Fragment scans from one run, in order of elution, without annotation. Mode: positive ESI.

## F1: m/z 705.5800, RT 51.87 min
    ProductMz INTENSITY (%)
---------------------------
     687.7715            14
     686.7976             4
     186.1284            11
     185.0815            32
     184.0961           100

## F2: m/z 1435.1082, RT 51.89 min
    ProductMz INTENSITY (%)
---------------------------
    1378.4043             4
    1377.3762             4
     916.8542             3
     915.8345             4
     914.8425             4
     913.8561             6
     890.8303             2
     889.8237             4
     815.9489             1
     791.8490             1
     745.7780             5
     744.7579            14
     733.8063             1
     732.7118             4
     731.7365            40
     730.7438           100
     721.7832             4
     720.7729            13
     708.6056             1
     707.7192            33
     706.7109            96
     704.9406             2

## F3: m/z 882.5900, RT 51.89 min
    ProductMz INTENSITY (%)
---------------------------
     866.0258            29
     864.8361           100
     851.0680            19
     847.9800            22
     847.0493            24
     824.8459            27
     823.9744            17
     823.0422            25
     782.7676            15
     770.9240            27
     708.4323            23
     688.6395            19
     627.6114            28
     603.7558            16
     586.7299            18
     585.7349            17
     577.7913            29
     545.2985            16
     476.1937            15
     459.3917            25
     350.3718            25
     308.1913            20

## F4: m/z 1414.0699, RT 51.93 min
    ProductMz INTENSITY (%)
---------------------------
    1355.3993             2
    1354.3663             5
     891.8737             2
     890.8580             7
     889.8521             4
     792.9747             1
     722.7937             3
     721.7639            16
     720.7795            13
     709.7976             1
     708.7437            23
     707.7579           100
     706.7648            85

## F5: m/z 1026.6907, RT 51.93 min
    ProductMz INTENSITY (%)
---------------------------
    1009.9006             1
    1009.1256             4
     864.9082            29
     864.0217             8
     702.7108            19
     541.7787             3
     540.7137           100
     523.6671             1
     522.7325            23

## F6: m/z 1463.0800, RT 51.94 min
    ProductMz INTENSITY (%)
---------------------------
    1404.3741             3
    1403.3287             6
     942.0283             2
     940.8989             4
     939.9066             6
     890.9308             2
     889.8521             4
     771.7473             6
     770.7639            13
     758.6279             3
     757.7324            46
     756.7372           100
     746.8158             1
     745.8816             1
     733.7565             2
     732.8146             8
     731.7625            10
     730.7473             5
     721.7692             3
     720.7294            10
     707.7166            33
     706.7081            85

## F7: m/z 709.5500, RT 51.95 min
    ProductMz INTENSITY (%)
---------------------------
     186.1567            18
     185.1579            35
     184.1767           100

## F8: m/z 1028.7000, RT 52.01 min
    ProductMz INTENSITY (%)
---------------------------
    1011.1218            14
    1010.0629             4
     992.6429             2
     954.1056             3
     916.0739             3
     866.9288            76
     865.8900            32
     864.7697             3
     848.8976             5
     787.8644             2
     772.7404             3
     704.8434            27
     703.9307            23
     702.8401             9
     627.8583             2
     543.5361             2
     542.6521            89
     541.6825           100
     540.7262            72
     524.7190            26
     523.7179            23
     522.7053            12

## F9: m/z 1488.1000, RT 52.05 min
    ProductMz INTENSITY (%)
---------------------------
    1429.3578             5
     965.9695             8
     889.9364             6
     867.9250             2
     796.8108            12
     784.9243             1
     783.8724             4
     782.7992           100
     782.0159             7
     780.8063             3
     771.7983             1
     770.8752             1
     758.8096             2
     757.8489            12
     756.7894             6
     744.8417             2
     732.8164             3
     731.7726            10
     730.7493             9
     720.7579            10
     707.7712             3
     706.7321            86

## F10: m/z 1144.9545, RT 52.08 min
    ProductMz INTENSITY (%)
---------------------------
    1128.2340            39
    1127.2932           100
    1033.1509            35
    1032.1584            42
    1004.4910            66
     985.2693            59
     942.8906            41
     863.6490            66
     728.7816            97
     708.6516            27
     707.6980            84
     705.6194            49
     681.6379            52
     650.6154            32
     639.8035            38
     633.4894            36
     621.5485            66
     545.5242            31
     515.1560            36
     383.4215            46
     360.3826            46
     303.3777            52

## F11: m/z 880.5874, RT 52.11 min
    ProductMz INTENSITY (%)
---------------------------
     863.9032            28
     862.8865           100
     848.9495            18
     835.4243             9
     822.0781            21
     820.9115            22
     780.9513            10
     773.2456             9
     768.8944            20
     768.2041            10
     719.9611            10
     714.0045            11
     649.0103            10
     624.0088             9
     603.8391            13
     601.8974            10
     452.6879            10
     441.7274            10
     354.4334            28
     336.0889            10
     282.3535            20
     228.2783            45

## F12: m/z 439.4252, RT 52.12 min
    ProductMz INTENSITY (%)
---------------------------
     410.7219             5
     383.4102             4
     340.7091             2
     284.3045             3
     185.2359            57
     154.1862             2
     141.1424             3
     140.1472             8
     124.1335             1
     115.1255           100
      98.1260             5

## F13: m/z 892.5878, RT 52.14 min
    ProductMz INTENSITY (%)
---------------------------
     875.8231            61
     874.8931           100
     862.9794            20
     860.8397            39
     856.3704            14
     847.8047            22
     838.1742            31
     833.1243            16
     780.9092            81
     712.6741            17
     706.9152            30
     652.7679            18
     631.7162            25
     609.8530            18
     599.7870            65
     596.4852            14
     545.6464            17
     520.8966            18
     441.4465            15
     334.3593            25
     291.1246            21
     290.1978            15

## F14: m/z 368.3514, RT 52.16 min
    ProductMz INTENSITY (%)
---------------------------
     368.3552           100
     311.2944             6
     284.2957             1
     128.1081             1
     111.1168             1
     109.1013             1
     102.0914            15
     100.0757            35
      97.1013             3
      95.0857             1

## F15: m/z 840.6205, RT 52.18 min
    ProductMz INTENSITY (%)
---------------------------
     823.8809            13
     822.9542            33
     821.9827             7
     782.9548            17
     782.2808            11
     759.9675             5
     728.9164             8
     727.8429             5
     709.7426            73
     708.7893            29
     707.8634            32
     707.0566             4
     656.6719             5
     655.7330           100
     654.8412            15
     653.9375            16
     614.7280             4
     585.7869             4
     459.5281             4
     280.2794             4
     262.9464             4
     184.0838            37

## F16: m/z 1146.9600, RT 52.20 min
    ProductMz INTENSITY (%)
---------------------------
    1130.2448            67
    1129.2374           100
    1115.1499            44
    1089.1150            29
    1035.2517            76
    1019.0592            31
    1016.9967            63
     850.8835            16
     807.8977            21
     800.9786            23
     793.1735            24
     747.0768            35
     707.7532            27
     707.1335            12
     694.5626            25
     692.0145            25
     640.5458            16
     629.8684            10
     628.2441            17
     546.7013            15
     536.5276            19
     361.3877            37

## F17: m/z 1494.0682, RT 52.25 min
    ProductMz INTENSITY (%)
---------------------------
    1434.8127             8
    1117.2106            11
     974.0715            10
     801.8717            18
     797.7780             9
     788.8812            95
     787.9900            65
     786.8809            59
     785.8879            17
     764.9888             8
     763.8446            10
     762.8333            12
     746.9408             9
     731.9180            10
     722.8179            13
     720.8090            23
     710.8419            18
     709.9842            16
     708.8511            28
     707.8138            53
     706.8243           100
     544.5076             9

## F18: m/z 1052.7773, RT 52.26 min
    ProductMz INTENSITY (%)
---------------------------
     311.2945            24
     283.2632           100
     255.2318            99
     227.2006            22
     155.0704             1
     133.0858             1
     111.0441             2
      99.0440             3
      95.0856             2

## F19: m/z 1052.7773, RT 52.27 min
    ProductMz INTENSITY (%)
---------------------------
    1036.0917            13
    1035.1143             3
    1034.4381             2
     889.9010             1
     603.7696             1
     587.6989             1
     559.6527             1
     543.5544             2
     541.7284             1
     515.5607             3
     497.5233             1
     415.4282             2
     387.4608             1
     355.3577             1
     327.3900             2
     283.3528           100
     256.2969             1
     255.3172            70
     227.2774            10

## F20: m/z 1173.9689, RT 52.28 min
    ProductMz INTENSITY (%)
---------------------------
    1156.0294            26
    1139.3187             9
    1138.3750             9
    1116.0526            21
    1103.1865            19
    1100.1536             9
    1095.0099            33
    1083.0481            15
    1045.7332            17
    1032.2958            10
    1016.0577            26
     986.0165            10
     888.0990            22
     809.9309            23
     792.0363            14
     744.7579            17
     722.9470            10
     706.8359           100
     597.5345            14
     587.4517            12
     545.6066            11
     521.7672             9

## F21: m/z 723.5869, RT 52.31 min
    ProductMz INTENSITY (%)
---------------------------
     723.5880           100
     623.4990            24
     583.4681             6
     467.3477             1
     424.3049             1
     422.3992             3
     366.3362             5
     340.3210            84
     324.2173             2
     302.1962            19
     283.2633             3
     202.1072             5
     185.0770             5
     184.1694            24
     184.0733            52
     162.0759             1
     124.9999             1
     123.1168             4
     102.0914             8

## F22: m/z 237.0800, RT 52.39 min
    ProductMz INTENSITY (%)
---------------------------
     237.0831            13
     195.0360           100
     152.9889             2
     134.9785             8
     116.9680            51

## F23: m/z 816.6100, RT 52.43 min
    ProductMz INTENSITY (%)
---------------------------
     800.0269             1
     798.8923            13
     798.0262             3
     758.8118             2
     757.7721             2
     757.0299             1
     731.6759             6
     675.7682             1
     633.7399             1
     631.7684            31
     630.7471             6
     629.7634             4
     561.6892             3
     478.5253             1
     477.5127             1
     184.1534           100

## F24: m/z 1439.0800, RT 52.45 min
    ProductMz INTENSITY (%)
---------------------------
    1380.4166             4
    1379.3789             4
     916.9668             2
     915.8719             6
     890.9606             2
     889.8744             6
     747.8098             5
     746.8037            13
     734.6809             1
     733.7812            38
     732.8066           100
     731.8278             4
     730.8132             2
     721.8643             5
     720.8158            12
     708.8864             2
     707.7997            40
     706.7856            96

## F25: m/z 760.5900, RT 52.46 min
    ProductMz INTENSITY (%)
---------------------------
     742.8136            11
     742.1320             2
     619.7670             6
     575.6990             4
     187.0207             2
     186.1401            10
     185.1474            11
     184.1480           100

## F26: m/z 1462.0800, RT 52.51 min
    ProductMz INTENSITY (%)
---------------------------
    1403.3651             8
     941.9137             2
     940.8353             2
     939.8258             7
     915.9076             1
     889.8866             5
     841.9208             1
     791.8893             1
     770.8044            15
     758.7513             2
     757.6122             5
     756.7284           100
     746.8469             3
     744.7568             1
     733.8032             2
     732.7741            16
     732.0128             1
     730.7438            15
     729.8507             3
     720.7452            13
     707.5320             2
     706.7317            83

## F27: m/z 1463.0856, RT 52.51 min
    ProductMz INTENSITY (%)
---------------------------
    1406.4296             2
    1405.4384             3
     916.9524             2
     915.8593             6
     817.9054             1
     758.8696             4
     757.8353             6
     756.8239             2
     747.8132             5
     746.8281            13
     734.8937             2
     733.8011            30
     732.8051           100
     708.7802             3
     707.7902             4
     706.7769             3

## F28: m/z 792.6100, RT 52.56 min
    ProductMz INTENSITY (%)
---------------------------
     775.9275             5
     774.8199            66
     760.8940             6
     758.7617             8
     734.8385            16
     733.8019            15
     733.1282             8
     707.7977             6
     651.7697            11
     634.6141             8
     633.7477             6
     609.6274             5
     607.7662           100
     606.7071            23
     605.7064            52
     604.7188             7
     603.8112             4
     573.6398             4
     522.6122             4
     509.5588             8
     465.5345             5
     184.1138            13

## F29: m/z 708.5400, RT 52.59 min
    ProductMz INTENSITY (%)
---------------------------
     186.0776            11
     185.0768            26
     184.0732           100
     124.9996             2

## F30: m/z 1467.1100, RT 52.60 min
    ProductMz INTENSITY (%)
---------------------------
    1408.4829             2
    1407.4351             5
     917.8656             5
     916.8925             5
     915.9045             2
     818.9043             2
     749.8909             1
     748.8359            11
     747.8417            14
     746.8113             7
     735.7838            11
     734.7950            72
     733.8226           100
     732.8400            60

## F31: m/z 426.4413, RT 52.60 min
    ProductMz INTENSITY (%)
---------------------------
     408.4192           100
     396.4164            12
     366.3718            12
     300.3243             8
     208.0232             6
     184.0737             7
     177.8569             6
     150.0379             5
     106.9543             6
     100.0346             5
      97.8540             6

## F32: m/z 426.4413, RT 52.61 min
    ProductMz INTENSITY (%)
---------------------------
     418.0181            20
     410.7265            10
     410.1129            30
     409.4915           100
     394.8585             8
     391.8214            48
     390.7278            11
     367.2060             6
     340.6542            13
     337.6826             6
     326.3939             8
     323.7978            12
     312.3880             8
     299.1656             9
     270.7812             7
     270.1136             9
     127.1682             6
     115.9295             6

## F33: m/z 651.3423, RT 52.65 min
    ProductMz INTENSITY (%)
---------------------------
     634.5071            92
     633.8895            36
     632.7656            14
     619.9887             2
     606.6650             1
     595.5887            23
     594.5856            17
     593.7000             4
     592.6581             2
     591.6365             4
     577.6708             1
     539.4730             2
     538.5428             1
     533.7166             1
     477.8019             1
     371.1303             3
     322.8339             1
     322.1112            50
     296.2681             1
     295.3589           100
     184.2015             2
     181.2196             2

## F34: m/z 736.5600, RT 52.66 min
    ProductMz INTENSITY (%)
---------------------------
     188.0815             2
     187.0812            10
     186.0777            47
     185.0770            41
     184.0733           100
     127.0036             1
     125.0000             3

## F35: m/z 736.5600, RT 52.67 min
    ProductMz INTENSITY (%)
---------------------------
     718.6442             2
     693.8201             3
     677.8119             1
     625.1486             1
     595.8665             4
     505.8229             1
     188.1300             3
     187.0758            17
     186.1216            52
     185.1574            50
     184.1855           100

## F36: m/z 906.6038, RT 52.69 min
    ProductMz INTENSITY (%)
---------------------------
     898.1077            17
     889.8982            45
     888.8951           100
     875.2706             9
     871.7689             9
     862.9630             8
     848.7809            10
     847.0510            13
     802.9967             9
     721.9426            17
     640.4552            17
     637.8418             9
     631.8696             9
     627.9011            13
     583.9702             9
     537.4834            13
     503.3335            11
     429.3760            12
     348.2252            12
     310.3864            28
     308.2465            14
     281.2956            28

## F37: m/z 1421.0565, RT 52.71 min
    ProductMz INTENSITY (%)
---------------------------
    1376.7173             1
    1362.5059             6
    1361.8829             3
    1360.8684             3
    1253.3772             1
     917.6740             1
     916.9404             9
     915.8719             9
     872.8690             2
     871.8077             2
     813.7195             2
     773.9890             2
     747.8004             5
     746.7493            18
     733.7613            63
     732.7748            87
     714.9136             2
     706.7595             4
     703.8452             7
     702.8615            15
     689.7799            48
     688.7943           100

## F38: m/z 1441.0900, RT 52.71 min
    ProductMz INTENSITY (%)
---------------------------
    1382.4520             4
    1381.2667            13
     917.9542             4
     916.9531             4
     891.9941             4
     890.9088             6
     889.8521             2
     818.9894             3
     748.8462            13
     747.8305            13
     746.9418             6
     735.8420            10
     734.7650            74
     733.7635           100
     732.7446            50
     722.7812             8
     721.7737            20
     720.7349             8
     709.7352            10
     708.7786            64
     707.7748            87
     706.7737            50

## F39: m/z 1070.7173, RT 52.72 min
    ProductMz INTENSITY (%)
---------------------------
    1052.9952             7
     928.8469             3
     912.9476             5
     909.6663             2
     908.8561            41
     907.8254             3
     757.7343             5
     756.8475             3
     746.9346            19
     746.2947             6
     745.1052             2
     585.7872             2
     584.7090           100
     566.7155            15
     548.7650             1
     498.5475             3
     283.3393             3

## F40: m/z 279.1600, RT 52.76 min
    ProductMz INTENSITY (%)
---------------------------
     261.3184             3
     205.8132            10
     205.0929           100
     149.0795            18

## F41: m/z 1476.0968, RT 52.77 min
    ProductMz INTENSITY (%)
---------------------------
    1417.3690             5
    1110.7430             2
    1109.7875             4
     927.8330             6
     915.9089             6
     829.9122             1
     817.8740             1
     770.8459             1
     759.5522             1
     758.7476            14
     758.0084             2
     746.7744            13
     745.4352             3
     744.7615            88
     744.0577             7
     742.7698             3
     741.8332             1
     734.8484             1
     733.7477             3
     732.7509           100
     706.7142             2

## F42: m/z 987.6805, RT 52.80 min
    ProductMz INTENSITY (%)
---------------------------
     974.4707            33
     971.2300            61
     970.1542           100
     969.2965            84
     956.0638            77
     938.8796            16
     937.8906            16
     934.9692            16
     930.2231            29
     920.8182            20
     899.7197            18
     888.7159            67
     886.1183            17
     875.7051            25
     829.0376            29
     776.2996            18
     733.7906            23
     690.9010            17
     647.1469            16
     605.0186            25
     427.3221            18
     295.3286            25

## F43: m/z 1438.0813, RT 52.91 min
    ProductMz INTENSITY (%)
---------------------------
    1379.3573             6
     917.8644             2
     916.8987             3
     915.9161             8
     889.8334             5
     791.9128             2
     747.8217             2
     746.8439            16
     734.8358             1
     733.6771             4
     732.7313           100
     720.8082            12
     707.4355             5
     706.6958            88
     704.7201             3

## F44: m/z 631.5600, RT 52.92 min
    ProductMz INTENSITY (%)
---------------------------
     613.7858            69
     612.8244            10
     575.6819            21
     574.7258            11
     557.7006            20
     347.3694            61
     346.3971           100
     345.3269            62
     343.4097            37
     342.4221            81
     341.3907            54
     300.3718            11
     290.3499            27
     289.3466            14
     271.3261            36
     268.3174            39
     267.3192            18
     215.2403            16
     201.1672            11
     178.2007            28
     176.1389            17
     145.1400            21

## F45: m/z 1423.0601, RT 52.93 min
    ProductMz INTENSITY (%)
---------------------------
    1364.3765             3
    1363.4172             4
     916.9305             5
     915.9579             6
     897.8903             1
     873.9111             5
     775.9142             1
     747.7924             5
     746.7899            13
     734.7988             1
     733.8322            26
     732.7684            62
     716.1929             1
     707.7502             1
     706.9249             1
     705.8616             5
     704.7804            10
     691.7473            41
     690.7299           100
     689.9283             4

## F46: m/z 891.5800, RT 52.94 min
    ProductMz INTENSITY (%)
---------------------------
     875.0630            16
     874.0553            36
     873.2115             9
     859.9631            22
     857.0435             4
     855.9318            12
     834.5061             5
     833.1384             7
     816.0690             4
     780.1276             5
     760.9609            15
     649.7872             5
     632.9587             4
     631.8907           100
     630.8771            39
     629.7682            20
     625.7781             5
     606.6277             5
     605.8066             5
     585.5948             4
     515.7883             5
     307.2082             5

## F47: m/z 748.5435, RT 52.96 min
    ProductMz INTENSITY (%)
---------------------------
     731.8162             5
     730.7424            33
     713.9521             2
     690.9471             4
     689.9104             4
     688.1470             2
     676.8799             2
     661.6864            14
     607.8611            11
     565.8644             2
     563.7871            20
     548.6361             2
     500.8248             1
     492.7382             2
     484.6990             2
     464.6937             2
     410.4513             4
     409.4459             3
     388.4339             1
     198.2203             2
     185.1085             3
     184.1774           100

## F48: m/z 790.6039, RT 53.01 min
    ProductMz INTENSITY (%)
---------------------------
     773.8540             2
     772.7990             5
     733.8097             5
     732.8293            74
     649.7517             6
     606.6240             4
     605.6530           100
     604.6090            14
     603.7079            21
     433.3084             1
     184.9987             1
     184.1279            11

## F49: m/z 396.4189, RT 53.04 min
    ProductMz INTENSITY (%)
---------------------------
     379.1159            10
     377.6599           100
     376.9410            13
     366.8851             8
     359.9622            15
     354.3744            18
     350.8233             4
     337.7137             4
     336.3374             3
     322.2003             3
     318.2816             2
     294.1828             3
     276.3373             4
     267.3071             4
     241.0497             4
     210.1142             3
     199.2498             2
     183.8542             2
     167.1807             3
     143.0964             2
     123.1446             3
      99.1007             4

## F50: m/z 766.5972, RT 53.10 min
    ProductMz INTENSITY (%)
---------------------------
     749.6460             5
     748.6940            16
     707.5907             8
     706.6865             1
     625.6451            12
     624.6469             2
     585.6922             2
     583.6114             2
     377.3368             1
     285.2737             4
     284.2893            25
     283.2893            29
     257.2415             3
     256.2471            18
     255.2315            25
     229.1902             1
     228.2127            14
     227.2192            23
     185.0793             1
     184.0674           100

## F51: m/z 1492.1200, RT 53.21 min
    ProductMz INTENSITY (%)
---------------------------
    1433.1963             5
    1432.2023             7
     943.7943             2
     942.7526             7
     941.7487             4
     916.7695             5
     915.6730             5
     844.8732             1
     843.8823             1
     818.7872             1
     774.7278             5
     773.6941            16
     772.7247            10
     760.6727            26
     759.6763           100
     758.6988            80
     748.6909             3
     747.6680            11
     746.7079            11
     734.6783            24
     733.6682            87
     732.6794            78

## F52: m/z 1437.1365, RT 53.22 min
    ProductMz INTENSITY (%)
---------------------------
    1378.3339             1
     916.8235             2
     915.7411            91
     888.8009             2
     856.7526             2
     835.8962             1
     746.7688            10
     733.7134             3
     732.6901           100
     719.6837             5
     706.5247             1
     705.6692            63
     704.6145             2

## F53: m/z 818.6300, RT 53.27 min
    ProductMz INTENSITY (%)
---------------------------
     800.7396            76
     760.8556            51
     759.6543            31
     758.7328            28
     757.4500             9
     748.1301             8
     734.7335            10
     733.6993           100
     732.8700            20
     677.6555             8
     633.7821            70
     632.6525            12
     631.6372            21
     625.0341             7
     619.6188             7
     612.6033             7
     558.5021            12
     530.3280            14
     518.4707            20
     478.5820             7
     185.1649            17
     184.1748            87

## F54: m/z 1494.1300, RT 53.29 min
    ProductMz INTENSITY (%)
---------------------------
    1434.3235            13
     944.8833             5
     943.8137             6
     917.6370             6
     775.7921            10
     774.7493            15
     773.6738            14
     772.6173             5
     762.6415            10
     761.6561            50
     760.6992            99
     759.7834            94
     758.7421            37
     749.7379             8
     748.6804            14
     747.7080            12
     746.7034             5
     736.7567             7
     735.7115            45
     734.7955            85
     733.9484           100
     732.7550            34

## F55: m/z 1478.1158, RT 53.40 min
    ProductMz INTENSITY (%)
---------------------------
    1419.3004             6
     943.9495             2
     942.9323             1
     941.8361             6
     903.7775             4
     882.8137             1
     843.8312             2
     772.7700            12
     761.7127             1
     760.6062             3
     759.6333             5
     758.6096           100
     746.6979             7
     745.6218             3
     744.6224             4
     734.7600            13
     733.7511             3
     732.7097             5
     720.7349            84
     719.8622             4
     718.7968             4
     717.7932             1

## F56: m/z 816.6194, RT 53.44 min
    ProductMz INTENSITY (%)
---------------------------
     798.7864             3
     758.7145            48
     757.8651             3
     756.6936             6
     718.7052             1
     632.4805             1
     631.5884           100
     629.7106            11
     556.8108             3
     184.0746            72

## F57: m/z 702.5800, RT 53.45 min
    ProductMz INTENSITY (%)
---------------------------
     685.5382             3
     684.6992           100
     682.7977             2
     561.6677            16
     540.6589             6
     539.7572             2
     538.5875             1
     522.6448            12
     521.6132             4
     520.7288             2
     504.6967             1
     503.4024             2
     364.3685             6
     184.1722            10

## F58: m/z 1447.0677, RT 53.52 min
    ProductMz INTENSITY (%)
---------------------------
    1389.4402             9
    1143.1149             2
     915.7218            10
     899.8295             2
     772.7437             3
     759.8446             3
     758.7516            31
     748.9058             2
     746.8455            17
     742.7382             2
     734.8051             5
     733.8702             7
     732.7518            68
     730.8128            10
     717.7517             2
     716.7054           100
     715.8526             9
     714.9261             6
     704.6274             6
     691.7534             2
     690.7653            24
     549.6754             2

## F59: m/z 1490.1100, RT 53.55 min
    ProductMz INTENSITY (%)
---------------------------
    1431.3438             4
     941.8025             5
     915.7367             5
     856.7571             1
     843.8328             2
     772.7167            13
     759.6617             3
     758.6748           100
     746.7076            15
     733.6350             2
     732.6646            94

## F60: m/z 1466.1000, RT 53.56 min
    ProductMz INTENSITY (%)
---------------------------
    1407.2825             2
    1406.2842             4
     943.7635             1
     942.8735             2
     917.7405             3
     916.7460             6
     915.7676             4
     818.8420             2
     759.6431             4
     758.6658             2
     748.6863             4
     747.7051            17
     746.7113            12
     734.6753            31
     733.6938           100
     732.7024            81
     707.7421             2
     706.8154             1

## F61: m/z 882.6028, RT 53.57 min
    ProductMz INTENSITY (%)
---------------------------
     864.7679            78
     850.9464            30
     824.6001            28
     822.6787            70
     819.8317            15
     770.8225            32
     769.8140            16
     760.8798            15
     742.8743            16
     696.5719            26
     663.6978            19
     596.8271            15
     586.5771            14
     581.5105            16
     557.6315            14
     526.0404            16
     522.7482            26
     504.4318            26
     476.5634            38
     436.3961            14
     324.1646            15
     308.1478           100

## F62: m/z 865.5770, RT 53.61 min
    ProductMz INTENSITY (%)
---------------------------
     848.7656             4
     847.7898             6
     808.0859             2
     807.2136             1
     806.0608             2
     737.0554             1
     735.7468             3
     734.6984           100
     733.7766            36
     732.7609            15
     680.8080             5
     605.7137             9
     588.6831             2
     581.4972             2
     491.5333             2
     445.6783             1
     281.1310             1

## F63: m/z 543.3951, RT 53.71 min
    ProductMz INTENSITY (%)
---------------------------
     543.3943             2
     487.3329            24
     431.2707           100
     412.4512             4
     375.2080            15

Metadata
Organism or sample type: Homo sapiens
MS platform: LTQ Orbitrap Velos
Study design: Lipidomics of primary human airway epithelial cells infected with icMERS-CoV or mock-infected, sampled over a 0-48 h time course. The study asks how the host lipid profile changes during coronavirus infection.
Preparation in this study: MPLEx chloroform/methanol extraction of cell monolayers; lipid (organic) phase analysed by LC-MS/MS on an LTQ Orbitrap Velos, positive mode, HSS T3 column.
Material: primary human airway epithelial cells
Treatment: mock infection
Method: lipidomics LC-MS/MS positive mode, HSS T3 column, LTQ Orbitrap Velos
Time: 36 h
Data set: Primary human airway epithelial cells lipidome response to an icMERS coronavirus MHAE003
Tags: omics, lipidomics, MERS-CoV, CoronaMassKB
